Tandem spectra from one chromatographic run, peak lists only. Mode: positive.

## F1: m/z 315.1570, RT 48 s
TOP (>50%): 149.059
HIGH (20-50%): 105.033
MID (5-20%): 150.063
LOW (<5%): 174.052	119.088	102.053	106.041	187.975	155.071	225.068	254.179	282.103	313.338	155.037	233.228	262.040	295.978	279.226

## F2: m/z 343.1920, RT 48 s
TOP (>50%): 163.076	105.033
MID (5-20%): 164.076	106.034	157.085	185.177	227.162	241.161	273.169	261.024	271.932	302.149	327.199	184.999	305.157
LOW (<5%): 324.078	327.163

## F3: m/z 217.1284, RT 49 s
TOP (>50%): 183.135	160.987	195.045	113.105	152.012	115.054	137.059	184.108	202.114	115.009	117.001	183.100	123.118	126.966	156.101	174.968	201.109	209.020
HIGH (20-50%): 215.085

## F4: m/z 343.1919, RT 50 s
TOP (>50%): 163.075
HIGH (20-50%): 105.033
MID (5-20%): 164.078	106.038
LOW (<5%): 210.085	75.967	165.084	212.183	144.185	205.050	213.154	284.114	340.694	82.050	150.096	169.057	207.145	129.105	137.980	211.000	223.036	267.127

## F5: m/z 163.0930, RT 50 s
TOP (>50%): 105.033
HIGH (20-50%): 127.074
MID (5-20%): 142.055	117.055	106.036	133.048	145.063	91.053	103.056	115.076	135.085	145.020
LOW (<5%): 99.041	109.065	145.086	139.984	131.051	147.117

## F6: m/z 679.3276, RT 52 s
TOP (>50%): 365.136	337.106
HIGH (20-50%): 366.139
MID (5-20%): 338.105	367.143
LOW (<5%): 339.122	365.970	462.424	522.533	105.033	198.033	384.934	491.160	511.601	590.143	167.109	283.009	322.077	417.069	620.175	197.061	331.974

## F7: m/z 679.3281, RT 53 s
TOP (>50%): 365.137	337.105
HIGH (20-50%): 366.139
MID (5-20%): 338.106
LOW (<5%): 148.990	367.133	497.117	345.159	512.524	447.993	247.998	140.832	339.087	362.665	362.211	501.533	149.058	335.104	338.143	506.009	368.164

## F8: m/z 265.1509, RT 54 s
TOP (>50%): 162.022
HIGH (20-50%): 248.094
MID (5-20%): 144.009	145.066	116.018	163.025	164.018	249.098
LOW (<5%): 130.048	183.103	187.030	230.085	165.084	145.014	178.165	191.053	191.114	193.123	209.118	143.065	144.976	161.923

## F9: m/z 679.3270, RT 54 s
TOP (>50%): 365.135	337.104
HIGH (20-50%): 366.140
MID (5-20%): 338.109
LOW (<5%): 252.006	364.367	158.089	530.053	312.993	583.174	521.102	529.074	551.556	604.012	228.912	267.046	163.077	233.079	310.101	330.284	367.140	447.046

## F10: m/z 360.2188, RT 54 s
TOP (>50%): 163.075
HIGH (20-50%): 105.033
MID (5-20%): 164.078	106.039
LOW (<5%): 165.078	107.042	224.106	261.104	157.081	262.046	263.161	254.078	303.100	317.139

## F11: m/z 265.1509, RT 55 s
TOP (>50%): 162.022
HIGH (20-50%): 248.094	144.010
MID (5-20%): 163.021	164.017	116.017	145.070
LOW (<5%): 249.099	230.079	250.091	105.034	219.052	263.114	130.049

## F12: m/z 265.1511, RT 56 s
TOP (>50%): 162.022
HIGH (20-50%): 248.093
MID (5-20%): 144.012	116.016	164.017	145.068
LOW (<5%): 163.025	158.094	200.115	145.022	225.009	123.087	190.104	146.009	163.098	203.036	205.039	117.017	155.897	192.116	206.062	84.937

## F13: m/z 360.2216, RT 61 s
TOP (>50%): 163.075
HIGH (20-50%): 105.034
MID (5-20%): 164.077
LOW (<5%): 91.055	266.046	211.026	97.061	133.084	169.057	305.230	163.116	283.032	316.195	247.135	251.243	300.165	341.056	178.991	213.156	314.116	319.182	163.197

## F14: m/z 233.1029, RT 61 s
TOP (>50%): 205.038	96.088	199.098	173.084	231.172	179.008	219.031	137.052	187.030	118.083	169.992	199.023	134.062	186.992	197.044	163.942	173.051	198.053	217.074	153.053	163.075	181.080

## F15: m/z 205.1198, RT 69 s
TOP (>50%): 188.072
HIGH (20-50%): 146.059	143.071	159.089
MID (5-20%): 144.079	118.065	115.054	170.058	147.065	117.062	130.065	91.057	132.081	142.066	189.071	155.062	160.094	177.050	106.992	147.844	150.986	161.055

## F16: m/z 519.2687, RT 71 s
TOP (>50%): 205.096	188.069
HIGH (20-50%): 146.058	206.100
MID (5-20%): 337.103	117.057	119.069	118.068	147.063	170.058	189.077	144.082	209.061	385.118
LOW (<5%): 187.885	338.109	132.083	142.063	160.073	159.089	339.999	451.379

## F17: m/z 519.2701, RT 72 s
TOP (>50%): 205.096	188.069	146.058
HIGH (20-50%): 206.098	132.081	159.091
MID (5-20%): 189.072	144.081	118.065	337.104	205.135	147.064	160.171	145.081	498.989	119.070	148.064	208.094	143.108	206.039	207.093	365.123

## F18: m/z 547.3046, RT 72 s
TOP (>50%): 205.097	188.071
HIGH (20-50%): 146.060	337.102	206.100
MID (5-20%): 159.091	189.072	144.079	526.991	147.062	118.065	518.002	349.033	145.081	307.150	163.076	133.080	162.076	208.093	224.977	452.968	481.204

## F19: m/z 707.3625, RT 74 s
TOP (>50%): 365.135
HIGH (20-50%): 366.138
MID (5-20%): 105.033	365.225	546.739	262.900	626.982	418.003	549.006	167.070	199.059	160.995	259.065	367.139	523.060	639.037	274.113	281.099	344.154	377.149	391.283	484.214

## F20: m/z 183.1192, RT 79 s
TOP (>50%): 159.970	97.968	165.067	165.090
HIGH (20-50%): 113.964	123.082	105.032	123.040	147.045	172.077	181.131	91.028	107.049	115.044	133.048	142.956	103.058	130.171	166.085	167.070	167.107	109.039

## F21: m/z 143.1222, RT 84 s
TOP (>50%): 125.096
HIGH (20-50%): 107.085
MID (5-20%): 118.046	97.102	91.030	126.100	108.090	141.108	105.069	127.051	125.022
LOW (<5%): 95.085	98.103	109.036	126.955	98.068	117.871	120.046	123.040	113.963	97.966	100.034

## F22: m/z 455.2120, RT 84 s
TOP (>50%): 325.097
HIGH (20-50%): 437.149	131.045
MID (5-20%): 327.096	254.059	139.032	151.077	179.004	326.112	147.053	328.101	142.090	112.075	315.054	417.101	418.154	130.029	136.870	297.051	303.052	323.109	155.039

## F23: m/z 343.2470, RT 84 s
TOP (>50%): 183.099	163.075
HIGH (20-50%): 105.034
MID (5-20%): 184.102	164.078	170.843
LOW (<5%): 165.088	181.085	91.057	149.058	163.121	183.056	191.035	271.070	259.036	283.093	106.036	159.061	160.037	253.033	101.022	162.981

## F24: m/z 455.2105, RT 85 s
TOP (>50%): 325.099
HIGH (20-50%): 437.150
MID (5-20%): 326.105	327.099	131.047	328.100	199.063	315.038	142.090	157.066	183.095	268.060	293.074	118.034	245.073	300.021	197.022	299.088	102.039	112.086	318.217	365.145

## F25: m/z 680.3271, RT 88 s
TOP (>50%): 365.135
HIGH (20-50%): 337.103
MID (5-20%): 366.139	338.104	339.098
LOW (<5%): 511.552	211.092	533.180	163.072	284.034	423.857	581.639	220.990	164.074	344.088	505.607	339.922	356.895	367.148

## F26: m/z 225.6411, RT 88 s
TOP (>50%): 162.021
HIGH (20-50%): 149.057	174.101	207.136	211.095	116.017	223.090
MID (5-20%): 105.035	213.109	207.031	144.006	183.098	127.107	214.125	111.981	177.042	181.044	224.101	81.917	123.116	130.090	184.988

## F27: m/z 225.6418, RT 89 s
TOP (>50%): 162.022
HIGH (20-50%): 174.102	149.059	209.117	213.114	111.082	186.955	211.093
MID (5-20%): 163.944	183.096	184.110	216.065	127.056	148.100	162.112	169.096	223.096	128.954	137.128	214.032	224.131	147.941

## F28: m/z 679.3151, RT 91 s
TOP (>50%): 365.136
HIGH (20-50%): 337.103	366.138
MID (5-20%): 338.109
LOW (<5%): 367.132	339.110	493.202	518.020	576.018	184.105	246.923	607.099	667.364

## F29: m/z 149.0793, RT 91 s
TOP (>50%): 105.034	130.006
HIGH (20-50%): 106.036	144.044	108.023	144.105	132.003	146.958

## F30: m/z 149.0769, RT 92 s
TOP (>50%): 105.034
MID (5-20%): 118.047	131.999	91.029	121.103	119.023	128.951	106.036	110.008	109.036	99.101	130.047	104.885

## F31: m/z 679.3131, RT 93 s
TOP (>50%): 365.136	337.105
MID (5-20%): 366.138	338.108	339.107
LOW (<5%): 126.054	140.106	367.141	237.008	467.259	486.014	149.060	201.007	137.059	208.088	215.025	372.081	393.185	327.991	355.203	380.078	163.083

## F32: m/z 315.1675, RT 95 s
TOP (>50%): 149.059
HIGH (20-50%): 105.034
MID (5-20%): 150.059	141.091
LOW (<5%): 214.090	254.925	215.071	238.114	203.144	257.094	261.194	95.015	132.944	165.069	290.158	189.075	238.062	291.042	126.858	159.965	278.137	106.039

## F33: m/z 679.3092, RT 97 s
TOP (>50%): 365.136
HIGH (20-50%): 337.101
MID (5-20%): 366.141	338.105	367.135	212.928	599.039
LOW (<5%): 226.040	506.976	279.086	176.994	219.017	296.957	344.154	347.130	253.907	415.038	501.231	532.052	360.069	437.014	465.177

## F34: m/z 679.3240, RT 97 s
TOP (>50%): 365.136	337.104
HIGH (20-50%): 366.139
MID (5-20%): 338.109	499.652	318.001
LOW (<5%): 510.801	502.473	163.078	258.953	290.175	340.087	355.226	167.075	209.072	217.035	307.066	324.146	614.115	367.141	339.103

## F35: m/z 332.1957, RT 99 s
TOP (>50%): 149.059
HIGH (20-50%): 105.033	150.061
MID (5-20%): 160.997	157.088	318.089	224.974	287.064
LOW (<5%): 255.077	98.974	225.054	151.035	181.080	251.117	302.060	106.036	140.054	195.109	223.161	231.101	257.241

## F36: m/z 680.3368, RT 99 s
TOP (>50%): 365.136
HIGH (20-50%): 337.105	366.142
MID (5-20%): 338.105	367.135
LOW (<5%): 433.042	183.809	329.967	371.085	568.547	597.007	285.070	626.987	338.169	342.077	366.187	488.845	522.929	218.937	355.114	364.124	366.960

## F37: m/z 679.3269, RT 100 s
TOP (>50%): 365.136	337.103
HIGH (20-50%): 366.137
MID (5-20%): 338.107	497.144	196.088	342.114	368.143	651.557	353.140	435.047	165.051	306.959	652.050
LOW (<5%): 211.003	339.146	658.702	367.136	453.015	478.478	513.352	213.119

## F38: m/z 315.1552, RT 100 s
TOP (>50%): 149.060
HIGH (20-50%): 105.032
MID (5-20%): 150.063	271.997
LOW (<5%): 298.106	99.037	104.879	259.043	242.020	295.199	203.130	148.832	203.031	214.923	295.073	205.198	209.118	213.029	287.040	106.039

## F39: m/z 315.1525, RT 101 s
TOP (>50%): 149.060
HIGH (20-50%): 105.033
MID (5-20%): 150.062	169.013
LOW (<5%): 106.036	231.062	285.114	313.099	197.089	211.064	267.014	185.115	233.067	257.162	272.920	280.190	117.074	152.029	285.077	293.149

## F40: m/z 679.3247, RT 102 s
TOP (>50%): 365.137	337.105
HIGH (20-50%): 366.139
MID (5-20%): 338.113	367.141
LOW (<5%): 528.586	591.786	270.969	476.493	332.380	341.243	368.138	366.085	222.076	339.107	164.087	165.082	539.147	633.246	403.127	522.029	525.150

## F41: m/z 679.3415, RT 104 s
TOP (>50%): 365.136	337.106
HIGH (20-50%): 366.136
MID (5-20%): 338.107	339.114	268.862	127.004	488.111	519.143	123.045	367.070	636.060
LOW (<5%): 463.039	602.611	649.154	225.102	265.064	411.098	601.513	603.568	336.958	367.131

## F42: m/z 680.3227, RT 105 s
TOP (>50%): 365.135
HIGH (20-50%): 337.106	366.138
MID (5-20%): 338.107
LOW (<5%): 367.139	479.095

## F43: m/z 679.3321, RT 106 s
TOP (>50%): 365.136	337.105
HIGH (20-50%): 366.136
MID (5-20%): 338.110	367.144
LOW (<5%): 338.157	357.019	519.143	526.043	560.827	676.786

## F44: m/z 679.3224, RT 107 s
TOP (>50%): 365.135	337.103
HIGH (20-50%): 366.139
MID (5-20%): 338.108	339.108	367.142	444.101
LOW (<5%): 364.880	336.296	483.549	286.953	359.891	251.114	357.030	385.465	569.101	243.098	349.044	407.052	424.094	511.624	340.115

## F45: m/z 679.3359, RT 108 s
TOP (>50%): 365.137
HIGH (20-50%): 337.104	366.139
MID (5-20%): 338.107	367.151
LOW (<5%): 505.097	447.980	645.765	407.141	483.064	514.064	179.005	227.933	487.544	339.102	367.123	665.316	237.005	308.119	368.133	561.915	253.008

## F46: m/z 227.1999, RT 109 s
TOP (>50%): 209.165	100.112
HIGH (20-50%): 149.059	225.112
MID (5-20%): 108.027	194.993	133.027	113.967	116.070	127.080	155.067	182.079	195.040	108.081	109.064	153.050	163.938	197.078	201.022	204.966	123.043	225.048

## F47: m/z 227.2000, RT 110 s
TOP (>50%): 100.112	209.164	225.107
HIGH (20-50%): 149.060	105.031
MID (5-20%): 113.963	209.118	167.070	207.099	118.951	153.068	181.077	101.116	153.050	195.109	116.069	127.112	159.063	161.060	166.036	149.092	120.081

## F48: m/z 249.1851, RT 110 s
TOP (>50%): 105.035	131.030	165.056	157.973	194.946	221.010	193.024	211.130	163.075	174.012	182.095	190.985	175.003	205.050	204.010

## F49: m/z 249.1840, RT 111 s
TOP (>50%): 165.092	161.998	202.089	105.074	159.000	176.067	186.072	229.084	229.105	247.104	125.984	192.066	232.068	112.997	151.072	158.963	170.996	199.048	207.096	229.017	123.082	181.035

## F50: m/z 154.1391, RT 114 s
TOP (>50%): 98.061	140.032	95.048	119.096	112.115	141.049	124.013	131.974	129.990	109.100	112.038	122.027	152.105
HIGH (20-50%): 124.039	127.114	145.053	137.021	151.970

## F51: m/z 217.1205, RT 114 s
TOP (>50%): 144.081
HIGH (20-50%): 105.034
MID (5-20%): 183.100	145.086	160.995	115.057	143.076	171.089	128.019	167.111	169.086	137.101	179.060	128.981	144.157	191.062	201.072	110.060	129.050	129.083	195.046	199.034

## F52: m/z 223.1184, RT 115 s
TOP (>50%): 182.985	141.955	165.051	109.028	214.116	181.067	145.099	203.073	166.085	121.105	158.059	221.084	119.090	164.072	203.034
HIGH (20-50%): 167.060	200.056	105.037	108.050	170.062	176.072	205.019

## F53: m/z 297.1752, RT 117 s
TOP (>50%): 279.131	280.116
HIGH (20-50%): 169.058	195.039	211.068
MID (5-20%): 252.124	151.047	262.105	257.244	123.054	270.118	152.029	212.072	281.117	282.117	253.125	148.078
LOW (<5%): 191.213	223.079	291.112	177.092	194.045

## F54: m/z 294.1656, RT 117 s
TOP (>50%): 276.123
HIGH (20-50%): 285.127	221.086
MID (5-20%): 277.127	251.109	269.115	185.023	286.131	203.035	234.080	242.088
LOW (<5%): 210.080	287.128	279.135	123.050	169.051	97.991	124.004	160.030	257.153	192.070	111.079

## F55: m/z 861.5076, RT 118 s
TOP (>50%): 587.260
HIGH (20-50%): 588.261
MID (5-20%): 183.044	329.112	201.053	589.263	203.033	268.096	591.240	373.104	251.070	252.070
LOW (<5%): 593.233	227.033	269.095	219.063	331.096	185.023	225.053	310.107	227.070	356.077

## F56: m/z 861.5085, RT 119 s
TOP (>50%): 587.260
HIGH (20-50%): 588.262	201.054	183.044
MID (5-20%): 329.113	268.096	251.070	219.065	373.102	589.263	269.086	271.096	124.008	203.032	258.078
LOW (<5%): 209.020	312.089	263.059	185.026	593.290	590.255	270.093

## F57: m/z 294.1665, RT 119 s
TOP (>50%): 276.123
HIGH (20-50%): 285.129
MID (5-20%): 221.085	269.112	228.086	277.123	139.042	169.061	97.991	130.048	203.034	124.005	251.104	288.107
LOW (<5%): 279.133	221.048	142.016	148.047	185.024	211.071	141.043	246.107

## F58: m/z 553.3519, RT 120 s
TOP (>50%): 275.160	279.138	257.150
HIGH (20-50%): 262.110	162.021	130.049	276.164
MID (5-20%): 280.137	111.079	258.151	116.015	147.078	281.145	297.139	281.158	144.012	129.067
LOW (<5%): 383.138	426.165	282.140	153.089	159.085

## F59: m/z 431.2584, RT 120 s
TOP (>50%): 257.148	275.159	233.075
HIGH (20-50%): 258.150	147.077	201.054
MID (5-20%): 276.163	183.045	111.081	292.095	128.107	130.050	223.093	225.050	373.107	291.090	331.086	287.010	329.115	271.098	149.058	228.035

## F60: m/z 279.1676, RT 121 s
TOP (>50%): 162.021	262.108
HIGH (20-50%): 144.013	164.014	163.027	159.083
MID (5-20%): 116.017	149.078	263.112	175.163	255.036	101.070	131.076	200.073	218.082	219.076	111.082	146.068	156.076	203.036	276.069	259.059

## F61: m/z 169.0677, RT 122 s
TOP (>50%): 141.054
HIGH (20-50%): 109.028	111.007
MID (5-20%): 125.060	126.031	139.042	149.963	151.035	142.057	109.064	123.038	152.100	167.072	120.033	140.049	159.066	97.025	124.017	129.015	131.005	140.068	148.016

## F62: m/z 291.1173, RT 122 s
TOP (>50%): 139.038	162.022	123.044	145.050
HIGH (20-50%): 200.071	276.088	116.015	190.090	172.084	165.052	204.124	97.067	119.048	230.078	207.066	273.070	144.011	258.078
MID (5-20%): 213.113	217.170	233.073	146.058

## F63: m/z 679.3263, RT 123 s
TOP (>50%): 365.136
HIGH (20-50%): 337.105
MID (5-20%): 366.138	367.143
LOW (<5%): 338.114	189.132	123.047	206.996	359.070	529.674	253.875	257.009	297.139	461.172	535.069	477.135	479.187	243.095	270.109	315.121	469.561	171.056

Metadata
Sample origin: Homo sapiens
MS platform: maXis
Sample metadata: material: skin swab
Dataset: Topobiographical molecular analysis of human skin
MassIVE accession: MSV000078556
